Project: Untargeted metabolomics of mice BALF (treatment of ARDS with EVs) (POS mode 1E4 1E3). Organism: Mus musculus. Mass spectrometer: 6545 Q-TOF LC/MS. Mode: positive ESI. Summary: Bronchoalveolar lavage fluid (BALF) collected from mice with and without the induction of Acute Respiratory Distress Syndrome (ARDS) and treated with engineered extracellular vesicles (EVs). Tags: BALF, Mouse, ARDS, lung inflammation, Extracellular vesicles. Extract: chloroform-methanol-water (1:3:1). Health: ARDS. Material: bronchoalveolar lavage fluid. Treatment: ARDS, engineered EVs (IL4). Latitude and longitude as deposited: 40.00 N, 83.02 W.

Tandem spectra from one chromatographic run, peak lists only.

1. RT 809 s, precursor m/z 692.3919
strong (>30%): 692.3901
medium (5-30%): 689.8469 690.7778
weak (<5%): 616.8675 643.1959 648.4711 672.9412 673.2617 678.0378 683.6349 686.8701 687.5997 687.8336 688.3004 688.6174 688.8755 690.1250 690.3091

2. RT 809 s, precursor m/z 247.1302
strong (>30%): 247.1317
medium (5-30%): 183.0672 189.0527 201.0082 214.9191 215.0558
weak (<5%): 214.8213 215.0989 225.8958

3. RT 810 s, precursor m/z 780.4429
strong (>30%): 780.4435
medium (5-30%): 778.1484 778.2382
weak (<5%): 666.8749 705.6202 759.8695 762.0733 770.0710 771.9583 775.0813 775.9858 776.4509 777.3347 777.7732 778.0150 778.5939 778.6782 778.9307

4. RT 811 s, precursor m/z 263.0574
strong (>30%): 263.0573
medium (5-30%): 101.1124 246.8870
weak (<5%): 175.0985 198.8558 214.2207 230.8849 230.9724 231.0751 238.0498 253.9493 261.0434

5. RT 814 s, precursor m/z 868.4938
strong (>30%): 868.4923
medium (5-30%): 745.9755 800.1672 811.2682 828.4543 847.9167 858.6444 861.5416 863.2398 863.8359 863.9205 864.0826 865.7616 866.0558 866.2652 866.3828 866.6201 866.9244

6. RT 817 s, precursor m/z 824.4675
strong (>30%): 824.4667
medium (5-30%): 820.5564 821.1678 821.9084 822.4780 822.5943
weak (<5%): 615.2858 710.3154 773.7925 779.9288 798.4083 813.1393 817.4887 820.4702 820.7226 821.0219 821.7996 822.7982

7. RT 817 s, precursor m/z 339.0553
strong (>30%): 339.0551
medium (5-30%): 324.0046
weak (<5%): 105.0699 105.0903 107.0843 113.0954 263.9649 279.0938 293.1846 306.9165 307.0883 307.1316 307.8033 308.6930 308.7591 313.8570 321.2322 328.1552

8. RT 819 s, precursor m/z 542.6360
strong (>30%): 98.9176 199.1319 207.1300 265.1720 349.1822 481.3017 526.9517 527.2618 527.9476 533.8131 536.0914 537.3253
medium (5-30%): 89.0613 510.8925 517.3383 522.8977 524.0512 535.2870

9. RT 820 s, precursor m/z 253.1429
strong (>30%): 253.1421
medium (5-30%): 197.0778 220.8640 220.9361 220.9566 234.9485
weak (<5%): 143.0831 174.9519 188.9158 221.0245 221.0802 221.1058 221.2040 221.9992 235.0969 235.9517

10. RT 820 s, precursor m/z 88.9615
strong (>30%): 60.9856 70.9952 80.0035 86.9540
medium (5-30%): 56.9664 57.0699 71.0333 80.0268
weak (<5%): 56.9391

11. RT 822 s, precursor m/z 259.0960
strong (>30%): 259.0942
medium (5-30%): 84.9589 126.0917 200.1655 226.9455 226.9938 227.0432
weak (<5%): 160.0067 166.0362 243.1708

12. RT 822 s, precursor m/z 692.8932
strong (>30%): 692.8962
medium (5-30%): 612.8470 628.0518 689.2489 691.0100
weak (<5%): 102.0701 546.9594 583.0036 615.3563 648.0642 666.1751 670.4070 670.5267 674.4150 688.8109 689.3093 689.7451 690.0165

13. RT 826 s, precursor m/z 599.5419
strong (>30%): 282.2607
medium (5-30%): 133.0847 283.2656 300.2756 326.2856
weak (<5%): 57.0712 71.0490 89.0576 122.0627 134.1057 141.0949 177.1160 232.1288 272.2563 343.1759 381.2166 503.9287

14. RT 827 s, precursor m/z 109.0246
strong (>30%): 79.0139 109.0247
medium (5-30%): 76.9292 95.0091
weak (<5%): 76.9976 88.9651 107.0086

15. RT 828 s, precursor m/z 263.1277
strong (>30%): 71.0839 156.8920 170.9375 177.8933 198.0331 198.9098 202.8959 205.1252 212.9281 230.9764 263.1248
medium (5-30%): 154.9480 184.0157 185.2008 198.9391 226.9625 230.8850 232.8057

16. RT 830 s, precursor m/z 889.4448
strong (>30%): 889.4444
medium (5-30%): 874.6337 879.9514 884.1248 884.7733 885.7930 887.1163 887.1855 887.3352 887.5664
weak (<5%): 616.1811 785.3889 858.0212 861.2988 866.4515 882.5027 887.0015 887.9153

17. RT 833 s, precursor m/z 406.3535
strong (>30%): 406.3531
medium (5-30%): 70.0635 300.2916 344.3167
weak (<5%): 57.0679 90.9759 114.0915 132.0535 132.0993 188.1530 231.0758 256.2610 301.2823 318.2964 344.2159 346.9812 375.0518 388.1884

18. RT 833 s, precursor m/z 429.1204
strong (>30%): 385.0916 429.1204
medium (5-30%): 89.0584 115.0582 193.0514 195.0238 272.1403 341.0653 427.2227
weak (<5%): 73.0307 78.9829 126.1006 194.1168 219.0655 347.9745 386.8477 397.1311 406.2920

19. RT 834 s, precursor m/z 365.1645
strong (>30%): 271.1368 277.0759 333.1394
medium (5-30%): 163.0761 221.0087 231.0676 247.1239 255.1057 259.0618 271.3351 274.1333 290.0859 300.2877 301.0460 302.2917 303.3043 307.2295 333.1992

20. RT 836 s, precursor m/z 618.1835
strong (>30%): 618.1808
medium (5-30%): 462.1951 574.3314 598.0060 600.3290 601.7410 613.3278
weak (<5%): 230.2429 232.2600 300.2030 331.3802 442.7062 537.1937 555.1880 559.9597 585.9758 613.9102 615.6920

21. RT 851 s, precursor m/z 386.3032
strong (>30%): 135.0793 191.1434
medium (5-30%): 86.0970 121.0638 179.1411 293.1798 295.1929 353.8607
weak (<5%): 85.0277 105.0710 109.1013 136.0821 144.1014 172.1147

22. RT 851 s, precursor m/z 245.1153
strong (>30%): 57.0706 69.0684 85.0635 161.0993 209.9214 226.9084 245.1145
medium (5-30%): 84.9564 152.9988 159.9986
weak (<5%): 161.1691

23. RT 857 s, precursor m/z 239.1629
strong (>30%): 110.0369 123.0463 143.0484 165.9514 239.1664
medium (5-30%): 59.0456 81.8679 99.1145 160.9360 175.0863 180.9566 188.9327 195.1100 201.1066 206.8788 206.9538 220.9091 221.0988

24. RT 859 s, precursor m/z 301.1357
strong (>30%): 127.0069
medium (5-30%): 69.0682 71.9815 83.0981 84.9595 95.0874 133.1024 173.0092 213.0782 219.1878 223.0913 240.2318 248.8881 250.9656 254.9920 255.1270 268.9783 278.9931

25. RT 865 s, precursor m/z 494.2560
strong (>30%): 494.2552
medium (5-30%): 80.0507 353.1974 393.7308 415.2113 472.3007
weak (<5%): 119.0811 221.1424 295.1155 369.7212 378.0202 414.4458 441.5296 450.1281 450.2183 450.4791 461.8246 476.8758

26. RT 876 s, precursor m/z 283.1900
strong (>30%): 73.0674 84.9573 123.0794 133.0996 147.1178 158.8984 167.1063 168.9900 193.0874 219.0685 233.1206 237.1221 241.1082 251.0181
medium (5-30%): 136.9330 196.8867 215.0508 251.1542

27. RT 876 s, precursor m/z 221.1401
strong (>30%): 102.0694 133.0858 177.1103 203.0147
medium (5-30%): 131.0704 157.0332 188.9420 203.0727

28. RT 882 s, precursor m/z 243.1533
strong (>30%): 88.0736 133.0880 155.1028 177.1137 199.1297 206.9276 210.9441 243.1512
medium (5-30%): 89.0628 133.1420 210.9139
weak (<5%): 177.1738 238.1168

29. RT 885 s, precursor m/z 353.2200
strong (>30%): 199.1290 221.1341 243.1540 265.1638 279.8422 353.2234
medium (5-30%): 133.0850 177.1121 191.7884 220.7714 236.1276 273.9445 287.1807 294.8424 323.8413 335.1808 335.2645 337.9776

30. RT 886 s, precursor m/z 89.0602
strong (>30%): 89.0597
weak (<5%): 56.9417

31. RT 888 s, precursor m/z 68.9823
strong (>30%): 64.5237 68.9825

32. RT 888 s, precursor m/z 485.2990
strong (>30%): 485.3015
medium (5-30%): 117.0916 133.0868 177.1134 199.1238 294.9791 377.8804 386.7379 392.3688 438.7712 438.9318 441.2693 460.9079 472.4345 477.4634 480.7566 483.4616 483.7497

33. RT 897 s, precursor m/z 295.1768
strong (>30%): 295.1797
medium (5-30%): 221.1169 231.0291 239.0903 262.9792 263.0045 265.1688
weak (<5%): 63.0003 80.8962 175.0955 245.1012 259.1539 262.9473 265.2254 276.9389 276.9655 277.0754 277.2030

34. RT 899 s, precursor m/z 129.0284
strong (>30%): 129.0304
medium (5-30%): 97.0046 100.9322
weak (<5%): 74.9511 79.0138 84.9570 85.0236 100.9507 109.0248 111.1179

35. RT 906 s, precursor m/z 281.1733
strong (>30%): 281.1734
medium (5-30%): 187.0975
weak (<5%): 162.1503 183.1718 187.1259 193.1277 221.1442 245.0054 248.9296 249.0354 249.1875 263.1992 272.0331

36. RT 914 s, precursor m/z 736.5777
strong (>30%): 736.5757
medium (5-30%): 732.7798 735.0249
weak (<5%): 89.0597 133.0855 184.0738 220.8149 441.7708 551.8712 552.3862 585.1606 683.0214 703.6485 715.4766 715.7336 723.0111 727.3902 727.7309

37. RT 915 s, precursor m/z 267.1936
strong (>30%): 267.1950
medium (5-30%): 216.9431 236.0197 249.1873 251.0695
weak (<5%): 176.9950 234.8939 235.2352 247.1456 251.1552

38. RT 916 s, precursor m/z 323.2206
strong (>30%): 323.2192
medium (5-30%): 144.1227 263.1201 291.1897 297.8799
weak (<5%): 141.0858 175.0946 177.1061 259.0295 263.0738 269.2257 272.9153 290.8783 291.0135 291.0690 291.9158 295.2251 306.2691

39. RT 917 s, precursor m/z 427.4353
strong (>30%): 427.4346
medium (5-30%): 324.3265 394.9536 395.4126
weak (<5%): 58.0644 175.0988 280.9358 339.3473 360.8319 378.9943 382.2698 394.8755 395.0188 395.1481 395.2572 408.8737 408.9222 413.1652

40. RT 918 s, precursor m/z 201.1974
strong (>30%): 168.9548 185.1149 201.1964
medium (5-30%): 118.9197 136.9336 158.1843 168.9734 169.1764 183.1027
weak (<5%): 169.0228

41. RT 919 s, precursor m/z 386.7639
strong (>30%): 386.7639
medium (5-30%): 295.1950
weak (<5%): 171.1348 194.9838 205.1213 257.1563 293.1855 294.1843 296.1638 297.8834 313.2105 340.3072 353.2084 354.1004 354.1524 354.8466 371.2613

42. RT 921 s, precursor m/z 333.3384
strong (>30%): 333.3372
medium (5-30%): 91.0551 240.2697 241.2728
weak (<5%): 58.0653 59.0686 92.0586

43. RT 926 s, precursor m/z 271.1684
strong (>30%): 125.1277 127.1081 168.0526 225.1296 252.9112
medium (5-30%): 68.0404 130.0089 168.7940 170.9623 202.1750 224.9119 253.8387

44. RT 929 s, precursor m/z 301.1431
strong (>30%): 55.0529 111.0786 125.0574 127.0037 133.0643 189.0131 250.9750 252.9394 259.1724 273.1454 285.0468
medium (5-30%): 95.0814 109.1002 125.0971 133.1046 171.0075 211.1037 240.2343

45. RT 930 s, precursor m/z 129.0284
strong (>30%): 97.0048
medium (5-30%): 68.9816 74.9503 79.0126 84.9592 85.0111 109.0245 115.0106
weak (<5%): 83.0107 83.0500 107.0116

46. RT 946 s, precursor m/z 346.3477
strong (>30%): 346.3487
medium (5-30%): 58.0643 91.0538 216.9977 254.2846
weak (<5%): 81.0525 89.0565 98.9829 176.9888 211.2092 234.9475 235.0114 235.0727 254.7976 262.9470 285.8384 291.0680 329.2075

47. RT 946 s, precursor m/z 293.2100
strong (>30%): 57.0709 149.0231 210.9323 261.0473 293.2085
medium (5-30%): 83.0252 113.0242 117.0023 149.0988 193.0104 217.0533 219.1723 246.9865 247.0635 261.1442 274.8872
weak (<5%): 149.0717 193.0380

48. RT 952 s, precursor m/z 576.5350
strong (>30%): 576.5322
medium (5-30%): 571.1640
weak (<5%): 262.1134 297.2060 370.9449 495.2417 496.4263 530.8742 544.0921 547.2277 553.3130 554.2073 560.2214 560.3774 561.1309 571.2333 571.2913 573.7836

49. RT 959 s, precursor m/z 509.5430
strong (>30%): 509.5426
medium (5-30%): 188.1047 214.2482 242.2863
weak (<5%): 73.0932 89.0567 185.1637 235.0108 243.0929 252.9872 259.1405 270.3148 296.2025 319.1928 337.2768 445.1226 477.3528 479.3302

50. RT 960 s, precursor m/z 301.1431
strong (>30%): 84.9576 187.1119 221.1839 269.1747 301.1386
medium (5-30%): 186.9229 283.2635

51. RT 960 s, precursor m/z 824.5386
strong (>30%): 697.4791 756.5515
medium (5-30%): 73.0273 146.9795 184.0743 193.0484 478.3268 504.3451 551.5057 568.0167 573.4867 614.2057 757.5579
weak (<5%): 86.0970 242.8702 313.2670 502.3295 668.0727

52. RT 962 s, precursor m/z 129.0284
strong (>30%): 97.0043 129.0296
medium (5-30%): 100.9322
weak (<5%): 84.9585 84.9753 85.0106 97.0461

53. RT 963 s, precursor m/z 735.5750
strong (>30%): 184.0740
medium (5-30%): 185.0764 735.5705

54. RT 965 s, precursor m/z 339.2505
strong (>30%): 59.0319 69.0682 339.2525
medium (5-30%): 70.0736 71.0839 72.0796 79.0513 87.0623 99.0601 111.1136 121.0999 149.1315 239.0691 256.8606 260.7258 265.1810 269.1293 293.1950

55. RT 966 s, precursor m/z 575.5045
strong (>30%): 575.5037
weak (<5%): 89.0620 439.7914 495.3846 497.5677 511.7861 529.3403 542.9519 543.0675 543.2525 543.3007 543.7052 544.1271 557.9374 572.0775 573.3028

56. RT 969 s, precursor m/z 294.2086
strong (>30%): 80.0473 89.0583 116.0534
medium (5-30%): 236.8774
weak (<5%): 89.0956 246.9597 277.1740

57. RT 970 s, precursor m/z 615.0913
strong (>30%): 89.0576 232.1284
medium (5-30%): 57.0679 93.0658 106.0743 107.0866 165.0917 189.0473 199.0966 277.0887 321.2316 324.0788 349.1996 401.9694 416.1579 523.1671 543.2460 573.1678

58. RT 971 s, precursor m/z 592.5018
strong (>30%): 592.4994
weak (<5%): 301.1443 319.7109 355.0620 427.1368 560.7891

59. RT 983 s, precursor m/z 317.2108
strong (>30%): 317.2103
medium (5-30%): 133.0624 161.1312
weak (<5%): 119.9116 252.8901 278.8950 280.9608

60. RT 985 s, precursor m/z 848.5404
strong (>30%): 721.4781 780.5516
medium (5-30%): 86.0953 91.0557 117.0557 146.9795 186.2202 394.2132 478.3281 597.4871 781.5549 810.8173
weak (<5%): 261.1458 413.3944 537.5753 592.2216 598.4883 698.4841

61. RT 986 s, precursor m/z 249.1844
strong (>30%): 57.0710 85.0275 131.0852 154.8964 175.0041 185.0310 217.1563
medium (5-30%): 140.9564 142.9081 175.0295 191.1740 193.1176 210.9826

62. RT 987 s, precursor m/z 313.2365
strong (>30%): 74.0973 313.2365
medium (5-30%): 57.0689 85.0995 91.0539 99.1159 153.0910 214.2512
weak (<5%): 90.0657 149.0227 224.9775 230.1264 237.1969 281.1862

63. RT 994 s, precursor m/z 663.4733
strong (>30%): 551.3277 663.4814
medium (5-30%): 383.1382 439.2016 495.2677 497.3827 607.3920
weak (<5%): 131.0857 184.0733 335.2181 353.2505 496.2667 498.3813 519.3585 608.3955

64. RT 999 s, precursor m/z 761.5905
strong (>30%): 184.0742
medium (5-30%): 185.0766 761.5865
weak (<5%): 86.0948

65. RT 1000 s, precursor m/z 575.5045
strong (>30%): 575.5044
medium (5-30%): 199.1256
weak (<5%): 295.1985 312.8023 359.2060 509.1027 510.8165 537.7167 543.1332 554.0452 564.8951

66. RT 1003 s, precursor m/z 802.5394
strong (>30%): 802.5411
weak (<5%): 53.0331 177.9384 478.3261 615.4895 620.2032 620.2984 744.5405 757.5607 771.0078 779.9350 783.3026 789.6851

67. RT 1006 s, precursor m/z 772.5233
strong (>30%): 772.5266
weak (<5%): 124.9981 184.0683 195.0031 348.2902 484.2670 512.1613 590.2827 600.5068 706.8630 734.7689 749.3049 763.4996 767.4705

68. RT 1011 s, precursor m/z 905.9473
strong (>30%): 453.4788
medium (5-30%): 425.4478 454.4837 481.5110
weak (<5%): 242.2801 283.0204 447.4292 481.2796 615.3137

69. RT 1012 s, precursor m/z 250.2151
strong (>30%): 149.0051 174.9912 203.0586 218.9359 240.1154 250.2119
medium (5-30%): 140.9664
weak (<5%): 203.1074 240.1966

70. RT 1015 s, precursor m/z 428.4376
strong (>30%): 428.4353
medium (5-30%): 340.3477 396.4095
weak (<5%): 59.0305 99.0623 298.3014 300.1740 339.3417 353.3228 380.0085 395.4044 396.2402 396.2797 397.1690 398.2453 410.3833 412.7615 413.2660

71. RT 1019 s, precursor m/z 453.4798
strong (>30%): 453.4804
medium (5-30%): 186.2239 242.2854
weak (<5%): 57.0702 71.0867 85.1005 175.0713 212.1978 214.2519 407.9459

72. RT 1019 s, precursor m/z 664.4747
strong (>30%): 552.3323 608.3972 664.4844
medium (5-30%): 110.1054 146.9843 439.2036 495.2657 496.2698 498.3840 551.3288 553.3356
weak (<5%): 82.9443 321.2093 440.2024 458.1570 587.1927 607.4005 609.3908

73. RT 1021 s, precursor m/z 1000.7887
strong (>30%): 551.3270 607.3906 663.4553
medium (5-30%): 104.1038 495.2701
weak (<5%): 331.1920 338.3431 357.0637 439.2038 608.3930 664.4734 791.7844 845.3218

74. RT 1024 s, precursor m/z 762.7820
strong (>30%): 184.0735 425.4468
medium (5-30%): 185.0761 186.0784
weak (<5%): 86.0972 426.4495
